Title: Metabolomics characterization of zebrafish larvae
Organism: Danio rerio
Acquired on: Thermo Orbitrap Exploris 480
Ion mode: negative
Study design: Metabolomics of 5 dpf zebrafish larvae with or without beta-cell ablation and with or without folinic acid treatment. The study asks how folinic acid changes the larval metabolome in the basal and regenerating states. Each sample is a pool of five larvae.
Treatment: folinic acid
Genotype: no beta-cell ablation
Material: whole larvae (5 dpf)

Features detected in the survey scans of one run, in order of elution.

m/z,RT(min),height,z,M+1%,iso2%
271.087,6.50,9.5e4,-,-,-
313.060,6.51,4.9e5,1,7,4
346.089,6.51,4.2e5,1,16,-
290.945,6.51,4.2e5,1,12,-
142.999,6.51,3.1e5,1,7,-
295.049,6.51,1.9e5,-,-,-
115.004,6.51,1.7e5,-,-,-
274.950,6.51,1.5e5,1,15,-
236.005,6.51,6.0e4,-,-,-
146.926,6.51,5.8e4,-,-,-
71.014,6.51,5.5e4,-,-,-
351.057,6.51,5.3e4,-,-,-
216.015,6.51,4.9e4,-,-,-
174.017,6.52,5.5e5,-,-,-
226.012,6.52,1.5e5,-,-,-
214.833,6.52,5.9e4,-,-,-
228.009,6.52,5.3e4,-,-,-
126.965,6.57,3.5e5,-,-,-
133.016,6.57,2.3e5,-,-,-
271.106,6.57,1.7e5,-,-,-
160.044,6.57,1.1e5,-,-,-
218.030,6.57,9.4e4,-,-,-
217.119,6.57,7.7e4,-,-,-
758.208,6.57,5.2e4,-,-,-
294.064,6.57,4.9e4,-,-,-
254.015,6.58,1.6e5,1,10,-
125.900,6.59,1.5e5,-,-,-
151.040,6.59,1.3e5,-,-,-
387.113,6.60,4.1e5,1,18,-
123.902,6.60,3.3e5,-,-,-
210.088,6.60,2.8e5,1,10,-
355.162,6.60,2.3e5,-,-,-
376.122,6.60,1.3e5,-,-,-
152.124,6.60,1.3e5,-,-,-
258.071,6.60,1.1e5,-,-,-
183.029,6.60,7.9e4,-,-,-
328.045,6.60,5.7e4,-,-,-
212.835,6.60,5.2e4,-,-,-
88.004,6.63,4.5e5,-,-,-
273.109,6.63,2.9e5,-,-,-
121.030,6.63,2.5e5,-,-,-
304.034,6.63,1.1e5,-,-,-
233.093,6.63,1.1e5,-,-,-
400.115,6.63,5.4e4,-,-,-
89.024,6.65,4.4e5,-,-,-
139.026,6.65,2.8e5,-,-,-
299.070,6.65,1.8e5,-,-,-
271.070,6.65,1.2e5,-,-,-
237.076,6.65,9.3e4,-,-,-
154.026,6.65,9.1e4,-,-,-
204.080,6.65,7.2e4,-,-,-
285.086,6.65,6.4e4,-,-,-
144.923,6.65,5.2e4,-,-,-
219.077,6.65,5.0e4,-,-,-
357.082,6.66,9.8e4,-,-,-
173.057,6.66,7.3e4,-,-,-
290.020,6.66,7.2e4,-,-,-
358.119,6.66,4.9e4,-,-,-
415.123,6.67,1.9e5,1,18,-
344.040,6.67,9.7e4,-,-,-
495.147,6.67,7.4e4,-,-,-
462.151,6.67,6.4e4,-,-,-
407.173,6.67,5.6e4,-,-,-
164.060,6.67,5.6e4,-,-,-
473.165,6.68,2.1e5,1,23,-
272.056,6.68,8.1e4,-,-,-
419.118,6.68,6.7e4,-,-,-
304.066,6.68,6.5e4,-,-,-
226.115,6.68,5.4e4,-,-,-
318.082,6.68,5.1e4,-,-,-
192.053,6.69,4.9e5,-,-,-
159.066,6.69,1.1e5,-,-,-
216.999,6.69,1.1e5,-,-,-
225.057,6.69,8.6e4,-,-,-
173.082,6.69,7.6e4,-,-,-
390.144,6.69,4.9e4,-,-,-
195.992,6.71,1.1e5,-,-,-
192.067,6.71,8.7e4,-,-,-
386.120,6.71,6.7e4,-,-,-
172.070,6.73,1.9e5,-,-,-
243.068,6.73,1.7e5,-,-,-
232.059,6.73,1.4e5,-,-,-
174.099,6.73,1.3e5,-,-,-
233.078,6.73,1.3e5,-,-,-
246.075,6.73,9.9e4,-,-,-
351.132,6.73,8.0e4,-,-,-
423.140,6.73,5.9e4,-,-,-
417.139,6.73,4.9e4,-,-,-
116.929,6.74,3.6e5,-,-,-
260.060,6.74,1.9e5,-,-,-
146.046,6.74,1.4e5,-,-,-
517.205,6.74,1.3e5,1,37,-
163.025,6.74,8.8e4,-,-,-
100.934,6.74,8.8e4,-,-,-
190.081,6.74,8.3e4,-,-,-
302.107,6.74,7.6e4,-,-,-
248.060,6.74,7.5e4,-,-,-
165.068,6.74,7.3e4,-,-,-
152.060,6.74,6.9e4,-,-,-
314.019,6.74,5.7e4,-,-,-
128.035,6.75,3.6e5,-,-,-
169.081,6.75,1.2e5,-,-,-
103.004,6.75,1.0e5,-,-,-
301.098,6.76,2.3e5,-,-,-
201.004,6.76,1.7e5,1,13,-
215.067,6.76,1.1e5,-,-,-
157.014,6.76,9.2e4,-,-,-
171.066,6.76,9.0e4,-,-,-
236.953,6.76,8.1e4,-,-,-
338.037,6.76,6.9e4,-,-,-
240.871,6.76,5.7e4,-,-,-
320.063,6.76,5.3e4,-,-,-
430.694,6.76,5.0e4,2,56,-
194.906,6.77,3.3e5,-,-,-
242.078,6.77,2.6e5,-,-,-
147.030,6.77,2.5e5,-,-,-
227.140,6.77,2.1e5,1,16,-
196.064,6.77,1.9e5,-,-,-
208.935,6.77,1.7e5,-,-,-
502.157,6.77,1.5e5,1,19,-
305.045,6.77,1.5e5,-,-,-
219.015,6.77,1.3e5,-,-,-
317.148,6.77,1.3e5,-,-,-
254.099,6.77,1.3e5,-,-,-
201.077,6.77,9.8e4,-,-,-
317.092,6.77,9.7e4,-,-,-
223.002,6.77,8.3e4,-,-,-
171.030,6.77,8.2e4,-,-,-
227.961,6.77,7.1e4,-,-,-
195.075,6.77,7.1e4,-,-,-
242.034,6.77,7.0e4,-,-,-
328.188,6.77,6.9e4,-,-,-
195.906,6.77,6.5e4,-,-,-
196.994,6.77,5.7e4,-,-,-
166.079,6.77,5.7e4,-,-,-
271.052,6.77,5.6e4,-,-,-
121.016,6.77,5.3e4,-,-,-
189.041,6.77,5.1e4,-,-,-
191.020,6.78,2.6e5,-,-,-
198.075,6.78,2.4e5,-,-,-
269.055,6.78,2.4e5,-,-,-
212.090,6.78,1.8e5,1,11,-
178.053,6.78,1.3e5,-,-,-
268.122,6.78,1.3e5,-,-,-
297.090,6.78,1.1e5,-,-,-
224.023,6.78,7.8e4,-,-,-
305.081,6.78,6.9e4,-,-,-
304.053,6.78,5.5e4,-,-,-
210.931,6.78,5.1e4,-,-,-
188.056,6.78,5.0e4,-,-,-
101.024,6.79,5.6e5,-,-,-
226.075,6.79,4.0e5,-,-,-
283.164,6.79,1.5e5,-,-,-
149.028,6.79,7.9e4,-,-,-
158.082,6.80,1.8e5,-,-,-
137.105,6.80,9.9e4,-,-,-
280.086,6.80,5.1e4,-,-,-
152.986,6.82,2.9e5,-,-,-
105.038,6.82,2.1e5,-,-,-
179.038,6.82,1.4e5,-,-,-
282.941,6.83,3.4e5,1,13,-
313.043,6.83,3.4e5,-,-,-
266.946,6.83,1.6e5,1,16,-
194.013,6.83,1.5e5,-,-,-
254.090,6.83,1.2e5,-,-,-
318.060,6.83,1.2e5,-,-,-
346.066,6.83,1.2e5,-,-,-
187.072,6.83,8.1e4,-,-,-
359.048,6.83,7.6e4,-,-,-
264.931,6.83,6.7e4,-,-,-
320.098,6.83,6.3e4,-,-,-
281.045,6.83,5.3e4,-,-,-
366.881,6.83,5.0e4,1,38,95
127.001,6.84,1.7e5,-,-,-
108.029,6.84,1.4e5,-,-,-
122.000,6.84,1.1e5,-,-,-
355.016,6.84,6.0e4,-,-,-
423.686,6.84,5.9e4,-,-,-
353.056,6.84,5.1e4,-,-,-
529.256,6.84,4.8e4,-,-,-
333.034,6.85,8.8e4,-,-,-
103.042,6.86,8.1e4,-,-,-
249.024,6.86,6.9e4,-,-,-
364.092,6.86,5.9e4,-,-,-
357.031,6.87,4.2e5,1,11,-
168.018,6.87,3.6e5,-,-,-
183.016,6.87,2.9e5,-,-,-
426.109,6.87,2.5e5,1,17,-
166.003,6.87,1.4e5,-,-,-
105.019,6.87,1.2e5,-,-,-
334.042,6.87,1.2e5,-,-,-
381.124,6.87,1.0e5,-,-,-
424.122,6.87,7.8e4,-,-,-
124.015,6.87,7.7e4,-,-,-
286.098,6.87,7.3e4,-,-,-
235.009,6.87,7.1e4,-,-,-
217.119,6.87,6.9e4,-,-,-
202.091,6.87,6.4e4,-,-,-
131.046,6.87,5.8e4,-,-,-
528.755,6.87,5.5e4,-,-,-
273.109,6.87,5.4e4,-,-,-
450.113,6.88,6.7e4,-,-,-
455.129,6.88,5.4e4,-,-,-
425.059,6.88,5.1e4,-,-,-
290.945,6.88,5.0e4,-,-,-
179.030,6.91,8.4e4,-,-,-
295.049,6.91,6.2e4,-,-,-
220.958,6.92,1.2e5,-,-,-
187.109,6.92,1.0e5,-,-,-
123.037,6.92,8.7e4,-,-,-
289.061,6.92,7.5e4,-,-,-
313.060,6.92,7.0e4,-,-,-
521.747,6.92,6.5e4,2,53,-
174.017,6.92,6.2e4,-,-,-
311.043,6.92,5.1e4,-,-,-
117.019,6.93,4.1e5,1,9,-
76.040,6.93,3.5e5,-,-,-
333.117,6.93,3.1e5,-,-,-
210.088,6.93,2.4e5,-,-,-
317.073,6.93,2.2e5,-,-,-
369.069,6.93,1.4e5,-,-,-
201.125,6.93,1.2e5,-,-,-
473.262,6.93,1.0e5,-,-,-
496.228,6.93,7.8e4,-,-,-
388.100,6.93,6.6e4,-,-,-
316.070,6.93,5.3e4,-,-,-
222.077,6.93,5.2e4,-,-,-
295.998,6.94,5.0e5,1,16,-
420.102,6.94,1.3e5,-,-,-
110.072,6.94,7.6e4,-,-,-
88.004,6.95,5.0e5,-,-,-
119.026,6.95,1.3e5,-,-,-
103.022,6.95,1.1e5,-,-,-
318.113,6.96,7.9e4,-,-,-
114.020,6.96,5.0e4,-,-,-
415.135,6.98,4.2e5,1,19,-
88.004,6.98,3.3e5,-,-,-
121.030,6.98,3.1e5,-,-,-
242.078,6.98,2.4e5,-,-,-
429.235,6.98,2.2e5,-,-,-
386.083,6.98,1.2e5,-,-,-
376.122,6.98,1.0e5,-,-,-
253.111,6.98,9.4e4,-,-,-
178.062,6.98,7.7e4,-,-,-
166.074,6.98,6.8e4,-,-,-
152.083,6.99,5.2e5,-,-,-
449.154,6.99,3.1e5,1,17,-
110.072,6.99,2.8e5,-,-,-
332.110,6.99,1.7e5,-,-,-
264.060,6.99,1.1e5,-,-,-
208.077,6.99,9.7e4,-,-,-
119.017,6.99,9.1e4,-,-,-
184.010,6.99,7.6e4,-,-,-
375.118,6.99,7.2e4,-,-,-
157.087,6.99,6.8e4,-,-,-
290.020,6.99,6.4e4,-,-,-
433.159,6.99,6.3e4,-,-,-
151.061,6.99,6.0e4,-,-,-
156.998,6.99,5.6e4,-,-,-
294.050,6.99,5.3e4,-,-,-
143.071,6.99,4.9e4,-,-,-
85.004,7.00,5.6e5,-,-,-
162.042,7.00,3.3e5,-,-,-
150.039,7.00,2.7e5,-,-,-
115.004,7.00,2.3e5,-,-,-
206.032,7.00,2.0e5,-,-,-
208.048,7.00,1.8e5,-,-,-
217.003,7.00,1.7e5,-,-,-
176.058,7.00,1.6e5,-,-,-
278.076,7.00,1.3e5,-,-,-
642.092,7.00,1.2e5,-,-,-
192.053,7.00,1.1e5,-,-,-
100.040,7.00,8.4e4,-,-,-
143.035,7.00,5.5e4,-,-,-
154.058,7.02,1.5e5,-,-,-
180.059,7.02,7.9e4,-,-,-
169.081,7.02,5.1e4,-,-,-
485.069,7.02,4.9e4,-,-,-
162.077,7.03,5.7e5,-,-,-
159.077,7.03,4.6e5,-,-,-
149.047,7.03,3.2e5,-,-,-
401.140,7.03,1.7e5,-,-,-
265.123,7.03,1.6e5,-,-,-
103.004,7.03,1.2e5,-,-,-
139.043,7.03,9.5e4,-,-,-
131.035,7.03,7.7e4,-,-,-
75.009,7.04,1.3e5,-,-,-
422.118,7.05,8.5e4,-,-,-
285.059,7.05,8.4e4,-,-,-
160.038,7.05,8.3e4,-,-,-
235.046,7.05,7.1e4,-,-,-
271.044,7.05,6.9e4,-,-,-
178.051,7.08,2.8e5,-,-,-
414.109,7.08,2.3e5,-,-,-
153.019,7.08,1.4e5,-,-,-
118.016,7.08,5.3e4,-,-,-
129.056,7.09,9.5e4,-,-,-
99.009,7.10,5.1e5,-,-,-
383.123,7.10,5.0e5,1,31,-
214.075,7.10,4.5e5,-,-,-
185.045,7.10,4.0e5,-,-,-
196.085,7.10,4.0e5,-,-,-
201.040,7.10,3.7e5,-,-,-
293.114,7.10,3.0e5,-,-,-
255.113,7.10,2.5e5,-,-,-
155.035,7.10,2.3e5,-,-,-
190.094,7.10,2.2e5,-,-,-
248.054,7.10,2.0e5,-,-,-
262.070,7.10,2.0e5,-,-,-
478.219,7.10,1.9e5,-,-,-
187.025,7.10,1.6e5,-,-,-
275.089,7.10,1.6e5,-,-,-
298.093,7.10,1.5e5,-,-,-
318.101,7.10,1.5e5,-,-,-
245.078,7.10,1.3e5,-,-,-
339.093,7.10,1.2e5,-,-,-
83.025,7.10,1.1e5,-,-,-
127.040,7.10,1.1e5,-,-,-
302.981,7.10,1.0e5,-,-,-
391.151,7.10,9.8e4,-,-,-
156.991,7.10,7.6e4,-,-,-
217.066,7.10,7.6e4,-,-,-
139.897,7.10,7.6e4,-,-,-
344.040,7.10,6.3e4,-,-,-
258.146,7.10,6.3e4,-,-,-
417.581,7.11,4.4e5,-,-,-
181.064,7.11,3.9e5,-,-,-
295.998,7.11,3.9e5,-,-,-
208.061,7.11,3.5e5,-,-,-
382.115,7.11,2.5e5,-,-,-
178.067,7.11,1.7e5,-,-,-
369.069,7.11,1.5e5,-,-,-
403.556,7.11,1.4e5,-,-,-
417.080,7.11,1.4e5,-,-,-
406.112,7.11,1.3e5,-,-,-
119.050,7.11,9.9e4,-,-,-
115.040,7.12,1.5e5,-,-,-
88.004,7.13,4.9e5,-,-,-
147.019,7.13,8.8e4,-,-,-
279.099,7.14,2.7e5,-,-,-
195.074,7.14,1.2e5,-,-,-
838.174,7.14,1.2e5,-,-,-
395.572,7.16,5.0e5,-,-,-
271.004,7.16,4.3e5,-,-,-
328.071,7.16,4.0e5,-,-,-
251.018,7.16,1.9e5,-,-,-
499.051,7.16,1.7e5,-,-,-
794.157,7.16,1.7e5,-,-,-
360.130,7.16,1.5e5,-,-,-
327.064,7.16,1.4e5,-,-,-
188.033,7.16,1.3e5,-,-,-
79.957,7.16,1.0e5,-,-,-
80.002,7.16,8.6e4,-,-,-
146.035,7.16,7.4e4,-,-,-
414.109,7.16,6.5e4,-,-,-
121.016,7.16,6.1e4,-,-,-
171.103,7.16,5.8e4,-,-,-
206.064,7.16,5.5e4,-,-,-
165.023,7.16,4.9e4,-,-,-
643.088,7.17,8.2e4,-,-,-
157.087,7.17,7.9e4,-,-,-
233.155,7.17,6.2e4,-,-,-
105.044,7.17,5.4e4,-,-,-
261.073,7.19,5.3e5,-,-,-
156.030,7.19,5.0e5,-,-,-
299.056,7.19,3.1e5,-,-,-
88.040,7.19,3.0e5,-,-,-
175.038,7.19,2.7e5,-,-,-
333.077,7.19,2.7e5,-,-,-
231.062,7.19,2.6e5,-,-,-
181.058,7.19,2.6e5,-,-,-
286.060,7.19,2.3e5,-,-,-
397.574,7.19,1.8e5,-,-,-
395.070,7.19,1.3e5,-,-,-
112.040,7.19,1.2e5,-,-,-
396.559,7.19,5.4e4,-,-,-
300.106,7.20,5.4e5,-,-,-
300.062,7.20,4.9e5,-,-,-
151.043,7.20,3.8e5,-,-,-
115.004,7.20,2.7e5,-,-,-
317.085,7.20,2.7e5,-,-,-
473.225,7.20,2.4e5,-,-,-
345.080,7.20,2.2e5,-,-,-
243.062,7.20,1.9e5,-,-,-
185.028,7.20,1.8e5,-,-,-
264.036,7.20,1.3e5,-,-,-
227.091,7.20,1.3e5,-,-,-
299.103,7.20,1.2e5,-,-,-
273.966,7.20,1.2e5,-,-,-
219.015,7.20,1.2e5,-,-,-
349.089,7.20,1.2e5,-,-,-
154.018,7.20,1.1e5,-,-,-
376.119,7.20,9.8e4,-,-,-
260.969,7.20,9.5e4,-,-,-
379.111,7.20,9.2e4,-,-,-
350.095,7.20,8.6e4,-,-,-
298.024,7.20,8.3e4,-,-,-
133.033,7.20,7.2e4,-,-,-
240.038,7.20,6.9e4,-,-,-
265.075,7.20,6.8e4,-,-,-
